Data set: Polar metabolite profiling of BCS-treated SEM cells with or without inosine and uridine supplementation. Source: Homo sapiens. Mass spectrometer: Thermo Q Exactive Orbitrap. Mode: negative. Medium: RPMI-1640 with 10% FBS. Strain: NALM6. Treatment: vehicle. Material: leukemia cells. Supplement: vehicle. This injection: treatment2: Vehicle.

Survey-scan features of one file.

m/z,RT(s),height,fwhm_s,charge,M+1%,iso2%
204.980,661,3.8e5,12,-,-,-
235.027,661,2.7e5,15,-,-,-
300.914,661,1.8e5,14,-,-,-
320.991,661,1.7e5,15,-,-,-
96.009,661,1.1e5,69,-,-,-
328.980,661,9.5e4,18,-,-,-
173.027,661,8.8e4,19,-,-,-
309.992,661,7.8e4,7,-,-,-
132.996,662,5.0e5,13,-,-,-
299.916,662,3.5e5,12,1,23,-
200.966,662,3.0e5,14,-,-,-
245.011,662,2.6e5,19,-,-,-
418.959,662,2.0e5,13,-,-,-
226.933,662,1.6e5,11,-,-,-
202.942,662,1.6e5,9,-,-,-
321.008,662,1.5e5,15,-,-,-
149.956,662,1.4e5,15,-,-,-
277.018,662,8.7e4,14,-,-,-
157.088,662,8.6e4,6,-,-,-
308.072,662,8.3e4,7,-,-,-
150.021,662,8.0e4,11,-,-,-
293.534,662,7.7e4,9,-,-,-
325.022,662,7.3e4,12,-,-,-
99.020,662,7.0e4,33,-,-,-
189.005,662,6.6e4,28,-,-,-
165.033,662,6.3e4,14,-,-,-
208.986,662,6.0e4,8,-,-,-
376.894,663,2.7e5,12,-,-,-
290.948,663,2.3e5,12,-,-,-
364.052,663,2.0e5,20,-,-,-
282.957,663,1.9e5,13,-,-,-
263.004,663,1.5e5,22,-,-,-
154.948,663,1.4e5,14,-,-,-
201.022,663,1.3e5,19,-,-,-
234.031,663,7.4e4,9,-,-,-
273.006,665,1.6e6,19,1,9,-
133.016,665,1.6e6,32,1,5,-
87.009,665,8.3e5,12,-,-,-
301.020,665,8.1e5,18,1,15,-
265.020,665,7.5e5,25,1,10,-
88.991,665,4.6e5,13,-,-,-
272.010,665,3.8e5,18,-,-,-
221.939,665,3.5e5,15,-,-,-
245.030,665,3.2e5,18,-,-,-
374.997,665,1.9e5,16,-,-,-
377.014,665,1.8e5,16,-,-,-
510.956,665,1.5e5,18,-,-,-
225.538,665,1.4e5,12,-,-,-
465.982,665,1.1e5,21,-,-,-
88.994,665,1.1e5,8,-,-,-
203.984,665,9.6e4,9,-,-,-
251.077,665,9.4e4,22,-,-,-
437.038,665,9.1e4,13,-,-,-
307.030,665,8.6e4,7,-,-,-
314.006,665,8.6e4,15,-,-,-
149.959,665,7.1e4,7,-,-,-
306.977,665,6.6e4,11,-,-,-
289.001,666,1.3e6,19,1,13,-
166.976,666,1.2e6,15,-,-,-
210.973,666,8.8e5,16,-,-,-
110.971,666,4.7e5,16,-,-,-
288.004,666,3.2e5,20,-,-,-
215.057,666,2.9e5,20,-,-,-
291.016,666,2.5e5,18,-,-,-
200.954,666,1.5e5,13,-,-,-
186.966,666,1.5e5,16,-,-,-
312.943,666,1.1e5,12,-,-,-
234.903,666,8.3e4,11,-,-,-
230.996,666,7.9e4,12,-,-,-
117.021,667,5.9e5,26,-,-,-
209.977,667,2.9e5,15,-,-,-
391.052,667,2.6e5,29,-,-,-
287.953,667,2.0e5,18,-,-,-
342.934,667,1.0e5,8,-,-,-
269.943,667,9.2e4,14,-,-,-
139.016,667,7.4e4,46,-,-,-
192.962,667,5.6e4,7,-,-,-
288.950,668,7.0e5,18,-,-,-
201.041,668,4.7e5,19,-,-,-
452.082,668,2.7e5,15,-,-,-
366.927,668,9.8e4,15,-,-,-
762.099,668,9.8e4,12,-,-,-
359.002,668,8.2e4,11,-,-,-
348.917,668,6.3e4,8,-,-,-
454.092,668,6.2e4,13,-,-,-
363.057,668,6.1e4,17,-,-,-
203.021,669,4.5e5,15,-,-,-
78.959,669,3.9e5,18,-,-,-
281.015,669,3.6e5,26,-,-,-
270.939,669,3.1e5,18,-,-,-
155.036,669,1.6e5,20,-,-,-
380.544,669,1.6e5,17,-,-,-
208.938,669,1.2e5,14,-,-,-
289.949,669,9.0e4,11,-,-,-
193.009,669,8.6e4,65,-,-,-
174.965,669,6.5e4,11,-,-,-
562.948,671,1.1e5,16,-,-,-
276.987,671,9.8e4,40,-,-,-
249.062,671,6.1e4,8,-,-,-
349.041,671,5.8e4,6,-,-,-
439.054,672,4.3e5,15,-,-,-
88.991,672,2.6e5,11,-,-,-
89.011,672,1.6e5,20,-,-,-
438.057,672,1.3e5,13,-,-,-
394.992,672,9.1e4,33,-,-,-
219.176,672,8.5e4,16,-,-,-
88.992,672,8.3e4,14,-,-,-
421.042,672,6.7e4,13,-,-,-
368.994,672,6.3e4,15,-,-,-
169.989,672,5.2e4,26,-,-,-
408.047,673,1.8e6,28,-,-,-
261.073,673,3.0e5,14,-,-,-
118.943,673,2.6e5,15,-,-,-
175.018,673,1.7e5,21,-,-,-
171.031,673,6.6e4,14,-,-,-
175.036,673,6.2e4,16,-,-,-
125.037,673,5.6e4,14,-,-,-
235.046,673,4.8e4,9,-,-,-
127.005,674,1.2e6,76,-,-,-
304.982,674,1.0e6,16,-,-,-
112.989,674,5.5e5,13,-,-,-
275.018,674,5.4e5,15,-,-,-
216.910,674,2.8e5,12,-,-,-
303.036,674,2.7e5,25,-,-,-
235.010,674,1.5e5,29,-,-,-
197.978,674,1.4e5,38,-,-,-
247.057,674,1.3e5,12,-,-,-
380.064,674,1.2e5,20,-,-,-
264.942,674,1.1e5,13,-,-,-
425.094,674,1.1e5,38,-,-,-
278.999,674,1.0e5,36,-,-,-
405.013,674,9.5e4,18,-,-,-
483.080,674,8.5e4,35,-,-,-
138.972,675,3.4e5,14,-,-,-
174.938,675,1.1e5,19,-,-,-
441.033,675,1.0e5,21,-,-,-
372.984,675,8.3e4,13,-,-,-
124.005,675,7.6e4,25,-,-,-
231.051,675,7.0e4,15,-,-,-
513.017,675,6.7e4,11,-,-,-
197.913,675,6.4e4,8,-,-,-
431.027,675,6.4e4,12,-,-,-
217.036,676,6.9e5,16,1,9,-
293.051,676,6.0e5,24,1,15,-
272.041,676,5.6e5,14,1,10,-
302.966,676,2.4e5,14,-,-,-
231.015,676,1.6e5,27,-,-,-
509.059,676,1.0e5,22,-,-,-
294.179,676,6.2e4,22,-,-,-
434.024,676,5.5e4,7,-,-,-
87.009,678,9.1e5,7,-,-,-
492.932,678,5.9e5,29,-,-,-
513.090,678,5.7e5,18,1,22,-
391.021,678,2.1e5,14,-,-,-
91.022,678,1.3e5,69,-,-,-
196.924,678,1.0e5,11,-,-,-
305.986,678,7.5e4,13,-,-,-
212.975,678,6.5e4,13,-,-,-
194.928,679,1.1e6,12,-,-,-
191.010,679,2.2e5,12,-,-,-
400.949,679,1.3e5,31,-,-,-
594.926,679,1.2e5,16,-,-,-
126.990,679,1.0e5,7,-,-,-
388.033,679,9.4e4,14,-,-,-
440.086,679,8.7e4,14,-,-,-
322.078,679,7.6e4,7,-,-,-
362.084,679,7.3e4,14,-,-,-
186.005,680,1.2e6,19,1,7,-
142.016,680,6.3e5,19,-,-,-
98.956,680,1.8e5,20,-,-,-
495.080,680,1.7e5,22,-,-,-
493.064,680,1.7e5,18,-,-,-
585.076,680,1.3e5,8,-,-,-
441.069,680,7.6e4,14,-,-,-
129.094,680,5.2e4,21,-,-,-
237.026,680,5.1e4,8,-,-,-
463.003,681,7.4e5,15,1,15,-
191.012,681,4.0e5,20,-,-,-
288.987,681,3.1e5,18,-,-,-
511.075,681,2.8e5,19,-,-,-
392.903,681,2.5e5,16,-,-,-
406.044,681,1.5e5,21,-,-,-
512.094,681,1.3e5,19,-,-,-
602.898,681,1.3e5,11,-,-,-
565.050,681,8.3e4,17,-,-,-
191.035,681,7.9e4,14,-,-,-
364.029,681,7.4e4,17,-,-,-
549.054,681,7.0e4,20,-,-,-
87.045,681,6.9e4,8,-,-,-
449.038,681,5.9e4,18,-,-,-
390.036,682,1.3e6,26,-,-,-
252.960,682,3.5e5,13,-,-,-
351.038,682,3.4e5,21,1,18,-
126.990,682,1.7e5,9,-,-,-
190.951,682,1.5e5,16,-,-,-
494.928,682,1.2e5,12,-,-,-
246.940,682,9.8e4,18,-,-,-
696.961,682,9.8e4,8,-,-,-
533.059,682,9.4e4,13,-,-,-
431.013,682,8.6e4,19,-,-,-
